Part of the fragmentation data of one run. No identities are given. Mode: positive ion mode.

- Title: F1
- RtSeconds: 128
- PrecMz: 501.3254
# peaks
94.9287(73)
120.0807(75)
137.0541(68)
153.0494(78)
177.0081(73)
257.1391(65)
274.0942(67)
299.1550(65)
318.0920(73)
320.9624(67)
335.6643(72)
353.0507(83)
353.8362(67)
360.1221(82)
365.2225(65)
394.0030(67)
499.2018(87)
499.7533(100)
//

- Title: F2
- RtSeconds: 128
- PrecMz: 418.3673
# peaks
118.0290(77)
129.1001(98)
130.0979(81)
151.0375(83)
165.1779(79)
195.0813(98)
217.0738(100)
257.1486(83)
270.9343(79)
335.0922(92)
339.6974(79)
357.1866(91)
366.2081(91)
367.2484(87)
371.1098(79)
380.4052(83)
387.0079(79)
415.9646(81)
//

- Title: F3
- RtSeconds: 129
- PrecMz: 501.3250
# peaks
137.0519(73)
150.1269(72)
183.0581(55)
203.0458(73)
226.9973(67)
238.9074(70)
245.0483(57)
301.0754(57)
325.1077(100)
358.1277(53)
358.3349(52)
371.6931(52)
379.0757(48)
411.0692(75)
453.0327(65)
457.0651(57)
467.1725(52)
499.7139(100)
//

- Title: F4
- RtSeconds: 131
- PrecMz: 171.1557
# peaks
95.0451(82)
109.0265(74)
110.0334(72)
110.9694(80)
113.0522(62)
125.0615(48)
125.0793(44)
126.9893(51)
128.9860(87)
131.9954(56)
140.9838(79)
143.1039(66)
151.0693(100)
151.0865(95)
159.9644(13)
169.0495(56)
//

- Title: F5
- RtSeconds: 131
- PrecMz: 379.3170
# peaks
123.0425(68)
133.0974(100)
148.8544(100)
161.0004(78)
171.0914(91)
173.1301(83)
199.9752(76)
208.0005(72)
236.0861(68)
250.0698(78)
288.1488(76)
289.0716(89)
315.0121(89)
318.1099(68)
320.0968(72)
351.3069(67)
360.1109(65)
360.2053(67)
//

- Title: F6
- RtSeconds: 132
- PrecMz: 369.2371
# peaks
87.0107(73)
138.0622(87)
139.0530(63)
142.9991(54)
167.0680(100)
171.1017(61)
183.0255(56)
225.1361(73)
229.9022(57)
239.0732(59)
253.0932(57)
266.9987(54)
267.2621(63)
277.0935(73)
296.9152(63)
308.9249(74)
313.1641(61)
367.2145(57)
//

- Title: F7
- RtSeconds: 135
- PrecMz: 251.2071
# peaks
97.0243(100)
97.9359(89)
149.0535(61)
172.8998(85)
196.1471(57)
211.0535(91)
219.0631(78)
245.0200(74)
//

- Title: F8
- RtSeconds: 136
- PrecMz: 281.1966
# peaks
109.1074(59)
117.9015(54)
120.0763(59)
136.9050(53)
139.0647(57)
182.9151(70)
184.0336(64)
185.0797(61)
211.0384(61)
212.1648(64)
219.0558(70)
223.0540(91)
225.9758(55)
233.0323(70)
236.1501(53)
244.0615(65)
263.0886(100)
279.1176(69)
//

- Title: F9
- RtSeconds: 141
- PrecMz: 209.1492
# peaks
77.9142(26)
110.0657(85)
112.0810(72)
131.9429(100)
136.0520(94)
148.1754(45)
153.9913(77)
169.1242(94)
177.0479(85)
187.1375(96)
193.0854(68)
//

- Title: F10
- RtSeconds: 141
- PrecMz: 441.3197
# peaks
120.0779(65)
136.0404(48)
161.9435(39)
185.0961(43)
201.0403(39)
201.1523(100)
221.1177(39)
252.1035(43)
253.1282(39)
287.0925(39)
293.0979(46)
330.7103(50)
363.1418(39)
396.1388(46)
398.9199(39)
425.4003(50)
435.8219(54)
439.1389(57)
//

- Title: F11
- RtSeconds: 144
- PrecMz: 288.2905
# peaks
110.9506(61)
116.1108(56)
116.9701(56)
120.0830(58)
123.0447(64)
139.0385(96)
139.1846(57)
165.0297(62)
189.1135(68)
193.9976(68)
194.0212(61)
200.0091(64)
213.0732(65)
215.0759(100)
217.1355(61)
223.1196(71)
244.1768(62)
273.2188(57)
//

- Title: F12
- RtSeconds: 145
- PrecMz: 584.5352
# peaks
76.9599(42)
120.0777(36)
134.0632(34)
192.0885(32)
195.0979(34)
239.2733(34)
242.1491(43)
243.1579(32)
321.2155(40)
343.1990(100)
430.2113(32)
436.8276(38)
504.5733(36)
510.4410(32)
539.9692(48)
571.5020(37)
577.7409(39)
581.0745(44)
//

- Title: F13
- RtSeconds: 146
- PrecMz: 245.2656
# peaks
132.0964(57)
142.0133(69)
151.0007(67)
167.0705(68)
177.9969(40)
180.1030(72)
182.9581(39)
184.0768(33)
189.0887(51)
197.1245(100)
198.1245(67)
199.1571(33)
199.1837(54)
207.1251(71)
211.1271(57)
217.0180(85)
243.1329(58)
243.1795(53)
//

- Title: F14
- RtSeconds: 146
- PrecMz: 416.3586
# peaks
157.0582(69)
209.0893(76)
238.9562(75)
239.1470(79)
270.1584(74)
279.1641(82)
287.2271(82)
297.1208(72)
299.1479(72)
341.1436(78)
355.2110(74)
362.1903(94)
369.8610(78)
384.7094(85)
388.9673(99)
398.7010(74)
407.2247(100)
408.2050(75)
//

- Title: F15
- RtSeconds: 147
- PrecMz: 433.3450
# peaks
120.0785(76)
202.0995(86)
205.0834(86)
213.1543(76)
215.1898(75)
240.9227(85)
263.0886(73)
338.7040(86)
358.0142(88)
359.6802(75)
380.9369(100)
383.2161(83)
387.1677(75)
392.2235(83)
396.3286(92)
421.6858(85)
427.6972(90)
431.3509(76)
//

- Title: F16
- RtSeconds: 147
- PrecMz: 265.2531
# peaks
107.0986(78)
116.0656(71)
120.0720(71)
124.0487(76)
131.0506(94)
152.0343(80)
165.0883(74)
176.0167(92)
198.1166(65)
203.9907(88)
205.0749(100)
205.1233(63)
217.0327(80)
243.2663(80)
247.0830(94)
249.1077(84)
263.1176(69)
263.1564(96)
//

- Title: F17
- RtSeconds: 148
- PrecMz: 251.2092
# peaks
101.9380(77)
129.0605(100)
136.0728(86)
164.9836(63)
180.1511(51)
184.1363(82)
196.0719(98)
209.0826(89)
212.9976(84)
231.1318(81)
232.0403(54)
242.1846(68)
248.0380(60)
249.0638(79)
249.1046(51)
249.1549(19)
249.1769(47)
//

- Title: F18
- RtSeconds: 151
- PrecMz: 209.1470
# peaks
105.0491(89)
105.0777(94)
119.0145(64)
119.0884(64)
126.9509(84)
138.1159(70)
150.0900(75)
153.1403(75)
158.0422(100)
171.0755(70)
179.0549(73)
180.1990(68)
181.1217(64)
193.0768(78)
195.0838(57)
196.0605(68)
199.0839(62)
207.1012(75)
//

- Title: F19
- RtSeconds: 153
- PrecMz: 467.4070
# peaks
128.1308(71)
140.0450(77)
152.0393(69)
174.9281(84)
203.1022(66)
209.0882(66)
221.1236(71)
226.1164(75)
228.0956(75)
243.0865(69)
267.1223(77)
344.1235(75)
354.3267(68)
398.2126(69)
415.1249(69)
420.7548(100)
425.2155(78)
433.0388(78)
//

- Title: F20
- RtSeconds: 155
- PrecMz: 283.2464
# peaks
97.0929(49)
103.0743(56)
139.1165(73)
158.9568(66)
198.0636(58)
206.9973(52)
207.0975(54)
210.0805(51)
219.1368(58)
223.0927(55)
227.0721(49)
231.1386(56)
235.8293(54)
236.1931(67)
259.0764(76)
265.1437(100)
268.1022(56)
281.1371(81)
//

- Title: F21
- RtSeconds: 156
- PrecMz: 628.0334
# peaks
144.0457(51)
173.1249(52)
266.1639(60)
267.1419(46)
334.6736(59)
338.7593(52)
341.1529(46)
452.1433(46)
517.1752(53)
518.2684(100)
518.6152(73)
532.5831(69)
607.2939(58)
619.1293(56)
621.5428(48)
622.9028(58)
624.9157(48)
626.1350(59)
//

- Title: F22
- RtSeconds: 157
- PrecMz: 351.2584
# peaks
111.0408(60)
116.0079(65)
117.0390(65)
120.0700(65)
156.0278(89)
163.0394(95)
184.0528(75)
188.1571(91)
189.1464(75)
218.1748(64)
232.1254(91)
233.1785(82)
246.1147(75)
293.1321(100)
300.1300(58)
333.1503(89)
347.1017(60)
349.1882(78)
//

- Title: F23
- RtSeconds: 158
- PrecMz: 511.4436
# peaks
131.0498(100)
133.0608(70)
148.0618(77)
159.0750(100)
166.0719(70)
191.0726(70)
197.0264(91)
233.0998(82)
249.1177(86)
260.1156(72)
265.1363(74)
286.7930(89)
318.1424(98)
319.1085(72)
382.0650(75)
398.7100(98)
509.1886(77)
509.7860(89)
//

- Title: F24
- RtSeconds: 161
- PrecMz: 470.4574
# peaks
81.9254(12)
129.0968(12)
152.0419(12)
181.1166(11)
229.1524(100)
230.1576(23)
235.0996(12)
242.1450(23)
243.1475(16)
267.1647(12)
291.0711(11)
327.1485(10)
346.1939(10)
381.1432(10)
417.1507(11)
430.0299(14)
466.2480(13)
468.8640(11)
//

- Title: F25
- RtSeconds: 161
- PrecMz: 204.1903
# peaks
98.8597(3)
108.0253(23)
123.0756(10)
141.0500(18)
143.0992(20)
144.1078(25)
155.0053(20)
158.0450(18)
158.1149(100)
159.1190(19)
159.8210(21)
165.0808(21)
168.0727(30)
169.1165(3)
186.1163(22)
197.1322(22)
202.1591(19)
202.1846(17)
//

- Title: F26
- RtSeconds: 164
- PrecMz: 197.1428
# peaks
110.0637(49)
133.0813(46)
139.0461(30)
144.0553(28)
152.0713(23)
153.0446(100)
154.9632(49)
156.9736(40)
157.0360(23)
161.0611(13)
165.0501(97)
177.0003(59)
191.1438(26)
195.1188(40)
//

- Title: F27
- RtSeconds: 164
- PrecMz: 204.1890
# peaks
113.1093(27)
113.9532(31)
119.0821(29)
124.9859(27)
125.0571(29)
128.9770(31)
132.0984(31)
137.9899(35)
144.1031(31)
145.9506(46)
154.0456(38)
158.1140(100)
172.0558(41)
174.0609(24)
175.9878(25)
177.0241(44)
186.9580(33)
189.1272(31)
//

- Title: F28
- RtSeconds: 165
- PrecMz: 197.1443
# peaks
116.9678(62)
137.9805(66)
152.9657(96)
165.0526(100)
176.0696(40)
179.0605(78)
194.8757(94)
195.0979(78)
//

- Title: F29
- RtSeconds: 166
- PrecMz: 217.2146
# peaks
86.8864(77)
97.1008(65)
121.8886(67)
123.0734(56)
130.0389(58)
130.9960(85)
136.9796(63)
141.0618(67)
144.0552(65)
149.0025(35)
159.0747(54)
169.0388(100)
171.0445(35)
174.0871(90)
177.0126(87)
193.0024(71)
203.0710(56)
205.1320(83)
//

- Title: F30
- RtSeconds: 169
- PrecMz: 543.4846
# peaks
79.0458(86)
110.0322(68)
131.0870(73)
197.0481(69)
219.0870(69)
229.1906(82)
230.1012(68)
240.9473(65)
259.0792(68)
262.1469(68)
331.1623(86)
429.1714(71)
473.7445(61)
492.5020(66)
507.2358(60)
509.9956(73)
541.1883(77)
541.2542(100)
//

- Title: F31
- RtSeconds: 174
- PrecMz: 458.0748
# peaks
102.9694(42)
129.1012(47)
132.1008(52)
141.0974(41)
167.0735(44)
214.1187(69)
245.1844(100)
245.2292(48)
267.1650(44)
268.8492(41)
298.1377(42)
327.1988(88)
328.1925(56)
363.6581(48)
415.1703(43)
449.8874(50)
451.5138(58)
455.2506(41)
//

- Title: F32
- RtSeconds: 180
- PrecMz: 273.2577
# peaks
100.9440(54)
118.0789(59)
135.0744(80)
136.8726(63)
153.0643(54)
178.0157(73)
184.1365(63)
193.0275(51)
195.1037(62)
199.0057(69)
200.0823(70)
201.0742(69)
203.9370(56)
207.0861(73)
207.8715(87)
212.0782(54)
241.1022(54)
257.0859(100)
//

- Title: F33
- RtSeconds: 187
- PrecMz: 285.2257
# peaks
93.0095(74)
99.0477(100)
119.0842(75)
131.1054(64)
136.0404(75)
137.1007(75)
159.1149(87)
193.9996(67)
209.1241(90)
211.0535(71)
211.9987(93)
215.0441(64)
219.1722(71)
236.1197(85)
237.0287(90)
243.2231(77)
267.1809(77)
283.1317(71)
//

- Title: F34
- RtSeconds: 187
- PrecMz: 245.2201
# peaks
125.0933(57)
144.0863(47)
146.0083(57)
149.0098(47)
151.0155(47)
171.0977(54)
179.1111(51)
193.0384(57)
197.0679(58)
198.1840(49)
200.0484(61)
200.2201(59)
201.0685(53)
208.1354(50)
211.0304(56)
211.1345(53)
215.0966(66)
227.1307(100)
//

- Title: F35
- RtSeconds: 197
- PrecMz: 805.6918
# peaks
115.0497(97)
140.0049(91)
236.1074(97)
240.9104(82)
259.3229(86)
350.1776(88)
362.9406(88)
367.1644(89)
389.2148(89)
398.2444(100)
529.2771(86)
570.6984(81)
647.1037(81)
686.6197(86)
699.7375(89)
728.0035(88)
792.9182(82)
802.6918(95)
//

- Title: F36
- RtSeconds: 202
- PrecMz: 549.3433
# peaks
110.0928(82)
132.0982(75)
187.0774(82)
209.0778(88)
215.0759(100)
265.1323(98)
297.1448(77)
341.1840(77)
357.2050(72)
373.7360(93)
455.1943(93)
459.2320(73)
466.2011(75)
485.1947(78)
513.3083(88)
514.3187(73)
515.5604(100)
546.2243(80)
//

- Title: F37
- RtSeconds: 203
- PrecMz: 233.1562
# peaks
96.0194(59)
115.9456(59)
116.0142(68)
144.9258(78)
164.1844(78)
166.0715(77)
171.0990(70)
176.1487(52)
181.1137(48)
191.0776(49)
192.7729(65)
195.1089(59)
200.1945(35)
200.9893(70)
211.1342(100)
216.1629(59)
217.1030(71)
231.0802(59)
//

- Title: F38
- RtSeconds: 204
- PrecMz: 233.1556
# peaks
111.0721(47)
140.0874(66)
156.0972(61)
161.0811(67)
171.0731(75)
175.1388(61)
179.0977(52)
192.1712(55)
193.0660(100)
194.9840(72)
195.7906(77)
197.1460(62)
199.0112(59)
209.0549(83)
216.1776(64)
217.1031(77)
217.1236(62)
219.1485(61)
//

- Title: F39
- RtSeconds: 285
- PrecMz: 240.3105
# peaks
98.9684(76)
107.0841(58)
139.0013(96)
175.9189(72)
177.9888(76)
191.0582(100)
207.1086(96)
211.1226(76)
//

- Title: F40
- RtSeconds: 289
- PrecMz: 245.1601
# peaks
100.9921(98)
117.0132(100)
129.1131(100)
151.1038(76)
171.0291(44)
176.9078(85)
183.1443(72)
198.0806(70)
202.9438(94)
212.0581(70)
220.9967(50)
238.8798(57)
243.0621(70)
//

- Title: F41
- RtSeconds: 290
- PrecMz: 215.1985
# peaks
105.0555(100)
118.9085(51)
177.0004(78)
183.0876(61)
191.0311(78)
213.1314(47)
//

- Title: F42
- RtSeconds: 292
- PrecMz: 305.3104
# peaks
136.9283(81)
149.0801(68)
150.0633(71)
157.8947(54)
184.9444(65)
205.1148(63)
213.0934(62)
230.1194(87)
237.0408(84)
245.0822(65)
247.1206(81)
266.1377(63)
282.1743(100)
287.1901(87)
289.1834(63)
295.1383(70)
303.0842(76)
303.1465(65)
//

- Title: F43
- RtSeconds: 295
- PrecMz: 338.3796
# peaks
103.9287(24)
151.0034(80)
157.0959(57)
165.0809(59)
175.8771(26)
194.1959(100)
211.1549(65)
231.0565(46)
233.0480(31)
243.0093(39)
250.9330(48)
269.1199(70)
283.1048(72)
291.1393(89)
293.1118(68)
296.1104(83)
297.2826(85)
336.2085(37)
//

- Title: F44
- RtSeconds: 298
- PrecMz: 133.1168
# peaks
92.0429(71)
98.0915(77)
104.9249(55)
112.0221(79)
112.9612(100)
112.9908(54)
117.0419(98)
118.0475(84)
131.0603(79)
//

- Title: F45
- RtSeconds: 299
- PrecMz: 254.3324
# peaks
113.9448(72)
131.9339(78)
155.0947(72)
159.0599(35)
163.9733(93)
182.8455(30)
191.9951(76)
197.0738(80)
198.9217(74)
211.0943(78)
214.1117(57)
214.2165(57)
215.0648(100)
235.1304(61)
236.0895(31)
236.2332(59)
238.1915(70)
252.1544(65)
//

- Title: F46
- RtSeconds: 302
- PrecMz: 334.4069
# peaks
115.0306(58)
124.0489(62)
131.8470(55)
155.1021(64)
194.1349(66)
211.0740(64)
211.1983(64)
215.1552(62)
223.0929(75)
275.2058(60)
279.2211(58)
280.2595(63)
283.2119(70)
294.1039(58)
316.2827(53)
332.1777(100)
332.2938(63)
332.6602(59)
//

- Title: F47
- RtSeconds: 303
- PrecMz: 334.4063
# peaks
92.0505(53)
151.0082(64)
160.9903(75)
172.1080(64)
183.0983(74)
186.9253(68)
202.1393(84)
241.1299(72)
250.9895(58)
253.1757(57)
255.8676(66)
260.0895(70)
260.7509(59)
264.0257(62)
316.2810(100)
317.1630(57)
317.2942(63)
332.2013(57)
//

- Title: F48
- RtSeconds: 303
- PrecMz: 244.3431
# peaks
79.8921(88)
96.0858(100)
151.0058(88)
185.1151(35)
210.9582(80)
226.1166(92)
226.2482(63)
227.0271(69)
229.1246(71)
229.2059(86)
//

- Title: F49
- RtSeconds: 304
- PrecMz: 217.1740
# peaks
96.9028(64)
128.9815(93)
157.0459(69)
165.1294(79)
177.0003(57)
179.0738(93)
184.0959(100)
200.2173(83)
215.2542(69)
//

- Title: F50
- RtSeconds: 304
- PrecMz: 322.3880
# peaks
122.0139(27)
123.1109(25)
140.0350(100)
143.1111(22)
169.1216(23)
200.0906(24)
239.8678(29)
257.1487(20)
265.1414(22)
267.2590(20)
297.0594(25)
300.1329(27)
300.1416(24)
304.7558(28)
305.7577(23)
313.1080(26)
313.7616(40)
314.2780(20)
//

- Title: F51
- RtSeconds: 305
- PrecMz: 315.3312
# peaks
117.0626(86)
143.1349(88)
149.0098(75)
149.0535(65)
149.1288(74)
161.0888(75)
163.0469(70)
189.1052(79)
225.1511(100)
227.1980(84)
228.2249(70)
256.1573(72)
261.9830(91)
269.2535(77)
275.1263(91)
280.2692(93)
293.2001(61)
306.8093(75)
//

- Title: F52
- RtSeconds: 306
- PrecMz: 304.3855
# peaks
109.0224(25)
122.0315(34)
143.1017(26)
161.1217(30)
202.7651(26)
207.0948(36)
207.8055(26)
242.2498(30)
250.2462(26)
257.2645(32)
267.2039(27)
268.2588(100)
269.2700(39)
273.1597(37)
286.2701(72)
287.2917(29)
291.1867(26)
302.2512(28)
//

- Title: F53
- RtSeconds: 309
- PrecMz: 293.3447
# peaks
92.0562(17)
98.0856(11)
102.0867(12)
140.0992(10)
142.1162(12)
158.1124(16)
158.9607(13)
160.1320(100)
161.1264(13)
179.0525(12)
184.0715(11)
196.7970(11)
198.0999(16)
220.0508(11)
220.1040(9)
221.0408(12)
273.2121(11)
277.2195(11)
//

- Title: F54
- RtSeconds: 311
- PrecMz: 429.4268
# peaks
104.1031(100)
105.9527(70)
124.1353(87)
149.0189(100)
149.0876(75)
181.0899(79)
193.0440(73)
225.1005(75)
228.2009(80)
229.2030(73)
237.0839(96)
268.2628(86)
311.0166(70)
393.2532(73)
399.1824(89)
403.2437(86)
427.2448(77)
427.5043(75)
//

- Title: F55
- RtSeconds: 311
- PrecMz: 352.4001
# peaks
125.8862(73)
139.1071(81)
161.1343(73)
202.0799(66)
210.1238(100)
212.9600(63)
224.1104(89)
247.1083(72)
267.0802(58)
270.9738(63)
291.1900(66)
298.1579(67)
309.0930(70)
310.1294(83)
313.2947(61)
332.2065(77)
350.2057(95)
350.2449(66)
//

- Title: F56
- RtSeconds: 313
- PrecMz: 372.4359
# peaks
95.0799(23)
101.0839(24)
106.0181(29)
158.0848(22)
195.1033(28)
209.0490(35)
213.8143(31)
225.0136(23)
235.0841(26)
253.2117(100)
254.2141(33)
254.2468(76)
283.1511(26)
301.1231(24)
329.1486(27)
330.9886(40)
356.2280(24)
362.6789(32)
//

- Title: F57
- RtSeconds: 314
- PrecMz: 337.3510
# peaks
130.9982(58)
135.0695(39)
161.1543(56)
188.1349(67)
201.0768(42)
205.1205(40)
209.0519(34)
225.1091(46)
243.1205(63)
244.9887(55)
247.0611(41)
263.0014(47)
265.2489(56)
286.1759(53)
291.1319(46)
305.1418(43)
335.1575(43)
335.2170(100)
//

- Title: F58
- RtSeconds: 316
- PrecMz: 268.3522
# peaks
99.0143(85)
121.0950(82)
122.1198(56)
132.0553(59)
139.1474(71)
154.9414(72)
158.9573(59)
163.1490(77)
177.0061(84)
210.1099(100)
222.1196(74)
238.2533(82)
238.2840(74)
239.2555(77)
246.1518(89)
250.1429(52)
250.2657(85)
251.2046(62)
//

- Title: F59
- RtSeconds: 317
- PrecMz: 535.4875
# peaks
95.0784(80)
121.0600(66)
170.8239(61)
223.1439(62)
274.1688(61)
278.0028(56)
279.8505(80)
300.3548(66)
379.0765(58)
439.3696(67)
443.4037(100)
448.2858(70)
509.2207(65)
532.3011(78)
533.2201(77)
533.3160(84)
533.3718(78)
533.9677(65)
//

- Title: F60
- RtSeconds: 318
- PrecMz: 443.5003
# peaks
169.1505(63)
170.1639(65)
204.0255(77)
208.1387(67)
255.1303(68)
258.1778(66)
263.0830(49)
265.2045(61)
282.0349(56)
312.9151(60)
323.2510(100)
324.2549(55)
325.2692(60)
331.1744(61)
389.0825(54)
414.6763(80)
426.3212(59)
441.2942(54)
//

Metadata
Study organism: Homo sapiens
Instrument: maXis
Preparation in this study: Moist swabs (50% ethanol), extracted in ethanol-water (1:1); reverse-phase C18 LC, ESI positive, Bruker maXis Impact MS/MS.
Title: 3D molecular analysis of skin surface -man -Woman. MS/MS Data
